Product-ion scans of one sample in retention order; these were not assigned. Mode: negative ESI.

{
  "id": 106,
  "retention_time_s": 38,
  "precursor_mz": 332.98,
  "MZ": [174.99, 217.01, 126.91, 131.00, 194.90, 173.01],
  "I": [1.00, 0.43, 0.32, 0.29, 0.28, 0.22]
}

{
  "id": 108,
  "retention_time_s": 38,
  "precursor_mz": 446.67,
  "MZ": [172.84, 214.83, 366.76],
  "I": [1.00, 0.75, 0.70]
}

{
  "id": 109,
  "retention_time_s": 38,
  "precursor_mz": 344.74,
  "MZ": [265.82, 142.91, 237.83, 267.82, 239.82, 186.90, 144.91, 188.90],
  "I": [1.00, 0.98, 0.70, 0.48, 0.35, 0.30, 0.19, 0.12]
}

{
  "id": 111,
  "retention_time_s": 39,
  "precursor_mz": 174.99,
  "MZ": [174.84, 114.97],
  "I": [1.00, 0.52]
}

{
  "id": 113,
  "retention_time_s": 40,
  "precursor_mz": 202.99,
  "MZ": [174.99, 160.98, 159.00],
  "I": [1.00, 0.27, 0.23]
}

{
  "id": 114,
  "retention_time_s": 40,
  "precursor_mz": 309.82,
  "MZ": [126.90],
  "I": [1.00]
}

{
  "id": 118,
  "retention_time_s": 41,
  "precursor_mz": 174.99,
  "MZ": [174.84],
  "I": [1.00]
}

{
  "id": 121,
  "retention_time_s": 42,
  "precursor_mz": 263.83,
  "MZ": [126.90],
  "I": [1.00]
}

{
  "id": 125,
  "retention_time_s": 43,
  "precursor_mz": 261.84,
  "MZ": [126.90],
  "I": [1.00]
}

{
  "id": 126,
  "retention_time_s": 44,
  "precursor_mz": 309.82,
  "MZ": [126.91, 146.97],
  "I": [1.00, 0.20]
}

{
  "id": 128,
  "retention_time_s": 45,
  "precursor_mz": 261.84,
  "MZ": [126.90],
  "I": [1.00]
}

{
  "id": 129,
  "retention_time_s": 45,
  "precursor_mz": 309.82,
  "MZ": [126.91],
  "I": [1.00]
}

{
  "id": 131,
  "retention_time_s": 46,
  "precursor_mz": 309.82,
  "MZ": [126.91],
  "I": [1.00]
}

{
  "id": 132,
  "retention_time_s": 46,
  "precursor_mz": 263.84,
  "MZ": [126.90],
  "I": [1.00]
}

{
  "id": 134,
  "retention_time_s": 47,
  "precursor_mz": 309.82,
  "MZ": [126.91],
  "I": [1.00]
}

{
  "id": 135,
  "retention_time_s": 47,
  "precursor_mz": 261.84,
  "MZ": [126.91],
  "I": [1.00]
}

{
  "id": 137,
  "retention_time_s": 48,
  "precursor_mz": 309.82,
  "MZ": [126.91],
  "I": [1.00]
}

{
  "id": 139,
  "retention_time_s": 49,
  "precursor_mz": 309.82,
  "MZ": [126.91],
  "I": [1.00]
}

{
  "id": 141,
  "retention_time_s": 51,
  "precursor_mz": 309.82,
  "MZ": [126.91, 144.97],
  "I": [1.00, 0.26]
}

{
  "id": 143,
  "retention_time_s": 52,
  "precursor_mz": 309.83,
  "MZ": [126.90, 145.97],
  "I": [1.00, 0.12]
}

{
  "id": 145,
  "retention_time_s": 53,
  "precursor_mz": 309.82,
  "MZ": [126.91, 144.97],
  "I": [1.00, 0.32]
}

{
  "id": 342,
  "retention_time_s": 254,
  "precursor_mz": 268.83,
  "MZ": [196.84, 268.83],
  "I": [1.00, 0.28]
}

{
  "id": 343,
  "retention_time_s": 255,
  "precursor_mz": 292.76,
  "MZ": [160.84, 188.94],
  "I": [1.00, 0.75]
}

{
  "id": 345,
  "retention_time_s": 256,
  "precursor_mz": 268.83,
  "MZ": [196.84, 268.82],
  "I": [1.00, 0.54]
}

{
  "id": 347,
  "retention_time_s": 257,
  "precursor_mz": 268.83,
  "MZ": [196.84, 127.92],
  "I": [1.00, 0.22]
}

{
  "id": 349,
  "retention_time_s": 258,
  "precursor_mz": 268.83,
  "MZ": [196.85, 240.83, 268.83],
  "I": [1.00, 0.72, 0.62]
}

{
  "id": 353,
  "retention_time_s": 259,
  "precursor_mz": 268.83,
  "MZ": [196.84],
  "I": [1.00]
}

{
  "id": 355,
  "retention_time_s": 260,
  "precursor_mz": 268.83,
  "MZ": [196.84],
  "I": [1.00]
}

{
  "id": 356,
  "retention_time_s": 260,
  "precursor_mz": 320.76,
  "MZ": [237.10],
  "I": [1.00]
}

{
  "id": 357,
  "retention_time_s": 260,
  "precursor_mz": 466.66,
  "MZ": [126.91, 386.93],
  "I": [1.00, 0.41]
}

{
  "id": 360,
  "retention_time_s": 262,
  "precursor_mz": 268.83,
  "MZ": [196.84, 268.83],
  "I": [1.00, 0.23]
}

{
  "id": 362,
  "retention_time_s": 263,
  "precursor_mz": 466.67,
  "MZ": [126.90],
  "I": [1.00]
}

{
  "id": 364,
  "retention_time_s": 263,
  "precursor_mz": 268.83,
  "MZ": [196.84, 268.82],
  "I": [1.00, 0.28]
}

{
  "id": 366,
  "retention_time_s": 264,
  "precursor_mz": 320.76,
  "MZ": [189.94],
  "I": [1.00]
}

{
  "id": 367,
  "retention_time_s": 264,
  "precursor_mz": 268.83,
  "MZ": [196.84],
  "I": [1.00]
}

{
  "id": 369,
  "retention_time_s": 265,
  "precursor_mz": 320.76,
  "MZ": [180.83],
  "I": [1.00]
}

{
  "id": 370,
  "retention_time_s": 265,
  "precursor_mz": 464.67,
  "MZ": [126.91],
  "I": [1.00]
}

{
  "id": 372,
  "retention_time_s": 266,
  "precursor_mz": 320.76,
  "MZ": [156.92],
  "I": [1.00]
}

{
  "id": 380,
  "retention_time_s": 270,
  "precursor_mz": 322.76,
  "MZ": [180.83, 220.86],
  "I": [1.00, 0.79]
}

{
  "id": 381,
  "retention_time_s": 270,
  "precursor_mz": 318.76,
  "MZ": [158.84],
  "I": [1.00]
}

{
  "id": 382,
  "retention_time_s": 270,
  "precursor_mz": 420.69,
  "MZ": [126.91],
  "I": [1.00]
}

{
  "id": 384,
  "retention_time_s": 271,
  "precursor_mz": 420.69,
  "MZ": [126.90, 123.16],
  "I": [1.00, 0.15]
}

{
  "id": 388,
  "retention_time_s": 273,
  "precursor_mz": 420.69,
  "MZ": [126.91],
  "I": [1.00]
}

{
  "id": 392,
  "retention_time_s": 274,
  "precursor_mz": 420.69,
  "MZ": [126.91],
  "I": [1.00]
}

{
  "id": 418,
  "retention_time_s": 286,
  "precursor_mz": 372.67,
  "MZ": [160.84],
  "I": [1.00]
}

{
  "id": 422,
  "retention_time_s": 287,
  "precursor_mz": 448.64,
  "MZ": [126.90],
  "I": [1.00]
}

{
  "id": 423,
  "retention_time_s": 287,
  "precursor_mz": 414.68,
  "MZ": [160.84],
  "I": [1.00]
}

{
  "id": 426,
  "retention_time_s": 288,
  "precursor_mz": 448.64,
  "MZ": [126.91, 372.67, 158.85],
  "I": [1.00, 0.90, 0.73]
}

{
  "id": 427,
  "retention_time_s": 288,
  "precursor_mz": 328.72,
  "MZ": [160.84],
  "I": [1.00]
}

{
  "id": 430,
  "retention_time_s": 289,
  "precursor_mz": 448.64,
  "MZ": [126.90, 160.84],
  "I": [1.00, 0.51]
}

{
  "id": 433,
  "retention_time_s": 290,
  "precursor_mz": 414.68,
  "MZ": [212.87],
  "I": [1.00]
}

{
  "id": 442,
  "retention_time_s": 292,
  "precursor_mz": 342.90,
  "MZ": [180.83],
  "I": [1.00]
}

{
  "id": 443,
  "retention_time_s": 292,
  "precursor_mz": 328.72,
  "MZ": [162.84],
  "I": [1.00]
}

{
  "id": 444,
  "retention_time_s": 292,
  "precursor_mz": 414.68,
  "MZ": [182.82, 414.83, 188.94],
  "I": [1.00, 0.78, 0.69]
}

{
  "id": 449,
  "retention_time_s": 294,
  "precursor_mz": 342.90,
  "MZ": [120.91],
  "I": [1.00]
}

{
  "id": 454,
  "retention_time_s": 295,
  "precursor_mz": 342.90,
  "MZ": [115.08],
  "I": [1.00]
}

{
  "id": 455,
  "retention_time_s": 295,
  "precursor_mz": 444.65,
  "MZ": [126.91],
  "I": [1.00]
}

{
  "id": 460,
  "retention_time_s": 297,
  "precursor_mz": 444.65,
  "MZ": [126.91],
  "I": [1.00]
}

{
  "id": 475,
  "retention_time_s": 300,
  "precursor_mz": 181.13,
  "MZ": [180.84],
  "I": [1.00]
}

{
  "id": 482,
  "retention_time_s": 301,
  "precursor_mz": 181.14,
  "MZ": [180.84],
  "I": [1.00]
}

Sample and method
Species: Asparagopsis taxiformis
MS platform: Bruker timsTOF
Study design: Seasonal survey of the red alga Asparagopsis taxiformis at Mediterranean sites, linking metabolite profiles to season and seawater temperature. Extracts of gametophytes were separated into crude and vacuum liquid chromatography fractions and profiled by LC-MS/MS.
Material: gametophyte thalli
Time: Winter
Sampling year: 2023
Sample: temp: 17; site: Bat galim
Title: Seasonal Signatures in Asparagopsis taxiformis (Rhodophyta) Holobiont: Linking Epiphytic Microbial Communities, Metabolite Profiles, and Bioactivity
